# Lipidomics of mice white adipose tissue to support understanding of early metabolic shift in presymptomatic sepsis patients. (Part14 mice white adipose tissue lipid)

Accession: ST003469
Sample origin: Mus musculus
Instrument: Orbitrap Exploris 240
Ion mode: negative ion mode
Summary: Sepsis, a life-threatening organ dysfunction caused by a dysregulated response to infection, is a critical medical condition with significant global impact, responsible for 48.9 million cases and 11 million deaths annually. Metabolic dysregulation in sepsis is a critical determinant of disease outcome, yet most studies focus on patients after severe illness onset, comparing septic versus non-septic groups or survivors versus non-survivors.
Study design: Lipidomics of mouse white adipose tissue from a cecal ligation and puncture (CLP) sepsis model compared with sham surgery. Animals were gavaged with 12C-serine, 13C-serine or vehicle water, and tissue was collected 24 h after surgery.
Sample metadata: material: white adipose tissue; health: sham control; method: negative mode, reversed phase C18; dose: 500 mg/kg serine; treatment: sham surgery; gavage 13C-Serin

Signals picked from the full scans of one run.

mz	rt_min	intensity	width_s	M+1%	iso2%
256.955	1.82	5.4e5	30	-	-
563.069	1.82	4.0e5	4	50	27
581.994	1.82	3.6e5	5	47	74
607.077	1.83	2.4e6	4	47	35
661.979	1.83	6.4e5	4	52	50
673.984	1.83	5.9e5	5	60	68
629.998	1.83	4.8e5	4	34	-
665.953	1.83	4.3e5	4	45	39
567.088	1.83	3.5e5	5	52	-
663.957	1.83	2.8e5	5	51	-
682.096	1.83	2.4e5	7	63	-
700.021	1.84	5.0e5	5	52	-
672.008	1.84	3.5e5	4	46	-
636.031	1.85	1.6e6	5	48	35
651.107	1.85	9.4e5	3	46	-
371.066	1.85	6.7e5	8	-	-
653.081	1.85	4.2e5	4	52	-
573.091	1.85	4.1e5	5	41	63
710.049	1.85	4.0e5	5	53	38
684.014	1.85	2.5e5	5	46	58
682.037	1.85	2.2e5	4	42	-
357.013	1.86	1.1e6	3	28	18
449.043	1.86	5.7e5	5	-	-
235.926	1.86	3.9e5	33	-	-
521.082	1.86	3.6e5	5	45	-
600.109	1.86	2.4e5	5	58	26
225.897	1.86	2.2e5	28	-	-
438.059	1.87	9.8e5	4	23	95
300.026	1.87	4.8e5	3	-	-
301.023	1.87	3.6e5	3	-	-
442.052	1.87	3.1e5	4	16	-
448.087	1.87	2.9e5	4	-	-
727.100	1.87	2.7e5	5	61	42
406.145	1.87	2.5e5	4	29	-
450.085	1.87	2.2e5	4	20	-
666.005	1.88	1.3e6	4	48	37
523.061	1.88	2.3e5	5	44	24
655.976	1.89	1.5e6	8	53	72
637.053	1.89	1.4e6	7	52	39
568.362	1.92	4.9e5	5	29	-
219.845	1.93	6.1e5	28	-	-
217.866	1.93	2.3e5	28	-	-
207.837	1.94	4.1e5	26	-	-
221.842	1.94	4.0e5	28	-	-
215.868	1.94	3.5e5	28	-	-
221.025	1.94	2.7e5	30	-	-
596.010	1.96	1.6e6	5	45	57
645.948	1.96	8.3e5	7	49	92
585.981	1.96	7.9e5	5	48	98
649.943	1.96	2.8e5	3	30	-
695.976	1.98	1.1e6	5	46	-
300.026	1.98	6.4e5	4	-	-
698.973	1.98	5.4e5	5	-	-
232.764	1.98	2.8e5	34	-	-
684.005	1.98	2.7e5	6	-	-
683.055	1.99	9.4e5	8	-	-
301.023	1.99	4.7e5	4	-	-
201.071	1.99	3.3e5	7	-	-
666.061	1.99	3.2e5	7	-	-
738.015	1.99	2.6e5	10	65	-
203.087	2.00	1.8e6	5	-	-
507.121	2.00	1.0e6	3	42	-
720.011	2.00	1.0e6	9	62	77
203.074	2.00	8.2e5	3	-	-
730.039	2.00	6.7e5	8	67	45
447.063	2.00	6.1e5	7	-	-
701.085	2.00	6.0e5	8	65	59
623.109	2.00	5.4e5	5	-	-
695.110	2.00	5.4e5	6	48	-
431.032	2.00	5.1e5	5	-	-
560.135	2.00	4.9e5	5	-	-
658.004	2.00	4.7e5	10	57	-
748.045	2.00	4.2e5	7	-	-
521.082	2.00	4.1e5	5	46	-
480.309	2.00	3.4e5	5	-	-
434.871	2.00	3.4e5	20	-	-
1127.264	2.00	2.9e5	5	-	-
625.031	2.00	2.7e5	7	-	-
693.134	2.00	2.4e5	7	-	-
626.105	2.00	2.4e5	7	-	-
686.004	2.00	2.3e5	8	-	-
810.014	2.00	2.2e5	5	-	-
607.137	2.01	2.0e6	5	49	33
561.131	2.01	1.9e6	5	46	35
298.047	2.01	1.4e6	5	-	-
697.973	2.01	1.2e6	5	-	-
299.043	2.01	1.1e6	4	-	-
285.065	2.01	9.3e5	4	-	-
359.083	2.01	8.8e5	4	-	-
699.971	2.01	7.1e5	5	-	-
635.059	2.01	6.8e5	5	-	-
683.005	2.01	6.7e5	6	-	-
606.140	2.01	5.9e5	5	-	-
719.091	2.01	5.7e5	9	40	43
636.060	2.01	4.9e5	5	-	-
665.063	2.01	4.6e5	4	-	-
749.045	2.01	3.9e5	6	58	-
227.022	2.01	3.7e5	3	-	-
448.064	2.01	3.7e5	5	-	-
317.072	2.01	3.6e5	3	-	-
315.057	2.01	3.3e5	4	-	-
627.028	2.01	3.2e5	5	-	-
1126.105	2.01	3.1e5	5	-	-
1125.107	2.01	2.7e5	7	-	-
570.846	2.01	2.7e5	7	-	-
1158.169	2.01	2.4e5	7	110	-
230.766	2.01	2.2e5	14	-	-
664.995	2.03	1.1e6	10	51	-
1122.193	2.03	6.9e5	5	91	-
664.061	2.03	5.5e5	6	-	-
243.053	2.03	3.1e5	5	-	-
1221.174	2.03	2.8e5	3	64	-
618.057	2.03	2.7e5	5	-	-
449.062	2.03	2.1e5	5	-	-
617.116	2.03	2.1e5	7	-	-
327.233	2.04	5.4e5	3	-	-
625.105	2.04	4.8e5	8	-	-
678.062	2.04	4.1e5	8	54	-
615.118	2.04	3.2e5	6	-	-
667.116	2.04	3.0e5	9	-	-
1131.182	2.04	3.0e5	7	-	-
890.372	2.05	4.0e5	3	73	-
873.398	2.05	2.6e5	3	-	-
454.134	2.06	5.9e5	4	-	-
595.101	2.06	5.5e5	3	55	39
649.089	2.06	4.4e5	5	48	-
492.108	2.06	4.0e5	2	-	-
889.370	2.06	3.9e5	3	-	-
456.131	2.06	3.8e5	3	-	-
723.008	2.06	3.7e5	10	-	-
684.052	2.06	3.0e5	7	-	-
833.307	2.06	2.8e5	4	-	-
433.012	2.06	2.7e5	4	-	-
852.232	2.06	2.7e5	3	-	-
668.033	2.07	6.8e5	10	53	-
727.104	2.07	5.7e5	4	56	50
451.022	2.07	3.8e5	3	-	-
693.034	2.07	2.9e5	10	-	-
854.229	2.07	2.3e5	2	-	-
701.999	2.08	7.6e5	6	70	82
712.028	2.08	7.5e5	4	55	50
1202.167	2.08	2.8e5	5	89	108
706.001	2.08	2.7e5	9	-	-
683.077	2.09	4.9e5	3	71	55
637.052	2.10	5.5e5	4	42	-
685.004	2.10	3.0e5	10	-	-
1050.169	2.10	2.2e5	3	100	89
577.084	2.11	9.8e5	3	38	-
596.010	2.11	8.8e5	3	40	50
587.978	2.11	4.6e5	3	-	-
585.981	2.11	4.4e5	3	-	-
219.845	2.11	3.7e5	4	-	-
655.976	2.11	2.9e5	3	66	63
221.842	2.11	2.2e5	3	-	-
210.950	2.12	5.3e5	5	-	-
606.037	2.12	4.0e5	3	50	29
256.955	2.12	3.4e5	6	-	-
494.105	2.13	8.8e5	3	-	-
458.128	2.13	4.2e5	2	-	-
785.092	2.13	2.6e5	2	-	-
497.092	2.13	2.6e5	4	37	70
215.869	2.13	2.4e5	3	-	-
505.051	2.14	3.6e5	5	45	22
873.398	2.14	2.9e5	6	59	45
465.166	2.14	2.3e5	7	-	-
643.085	2.14	2.3e5	4	56	-
417.244	2.16	5.7e5	7	-	-
311.169	2.17	1.7e6	5	19	6
297.153	2.17	9.1e5	4	13	-
604.150	2.17	6.1e5	6	-	-
357.013	2.17	4.9e5	8	-	-
291.200	2.17	4.0e5	5	18	-
288.936	2.17	3.9e5	20	-	-
235.926	2.17	3.9e5	15	-	-
429.266	2.17	3.6e5	7	22	-
683.504	2.17	3.4e5	3	39	-
495.221	2.17	2.4e5	7	23	-
325.184	2.18	1.8e6	5	22	4
752.510	2.18	9.9e5	4	42	-
421.226	2.18	9.4e5	5	28	-
339.200	2.18	8.2e5	5	24	-
474.192	2.18	7.7e5	6	34	-
735.520	2.18	7.2e5	3	40	-
265.148	2.18	5.0e5	5	18	-
242.943	2.18	4.4e5	44	-	-
277.184	2.18	4.2e5	5	14	-
731.066	2.18	3.9e5	6	59	63
365.246	2.18	3.8e5	3	-	-
440.888	2.18	3.6e5	12	-	-
372.901	2.18	3.5e5	18	-	-
1358.055	2.18	2.7e5	3	82	-
293.179	2.18	2.5e5	5	-	-
248.900	2.18	2.5e5	8	-	-
997.809	2.18	2.4e5	3	56	-
305.216	2.18	2.4e5	4	-	-
309.174	2.18	2.3e5	5	-	-
253.217	2.18	2.2e5	7	-	-
672.137	2.19	4.9e5	6	29	-
225.008	2.19	3.2e5	7	-	-
445.085	2.19	3.1e5	5	43	-
